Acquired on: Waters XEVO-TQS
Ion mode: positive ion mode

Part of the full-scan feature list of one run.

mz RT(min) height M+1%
515.146 8.10 7.1e5 -
466.497 8.10 5.9e5 -
514.506 8.16 8.9e5 -
449.021 8.16 4.4e5 -
366.571 8.16 2.5e5 -
395.762 8.21 7.0e5 -
149.228 8.21 5.9e5 -
118.945 8.21 5.4e5 -
423.160 8.21 3.0e5 -
465.985 8.26 8.0e5 -
269.202 8.26 7.8e5 -
199.997 8.26 7.1e5 -
422.328 8.32 1.3e6 -
432.954 8.32 5.9e5 -
430.073 8.32 5.0e5 -
436.667 8.32 4.5e5 -
157.999 8.32 3.5e5 -
507.976 8.37 1.3e6 -
148.716 8.37 8.6e5 -
199.869 8.37 7.3e5 -
466.241 8.37 7.1e5 -
279.381 8.37 5.8e5 -
514.569 8.37 5.0e5 -
200.125 8.37 5.0e5 -
199.101 8.37 4.4e5 -
395.634 8.37 3.3e5 -
422.264 8.42 8.1e5 -
199.613 8.42 2.7e5 -
514.377 8.47 9.5e5 -
278.997 8.47 7.6e5 -
230.791 8.47 6.9e5 -
395.890 8.47 4.9e5 -
395.122 8.53 1.2e6 -
180.791 8.53 8.8e5 -
181.111 8.53 6.6e5 -
199.933 8.53 5.6e5 -
268.626 8.53 5.4e5 -
432.890 8.58 1.3e6 -
492.870 8.58 1.1e6 -
166.962 8.58 9.7e5 -
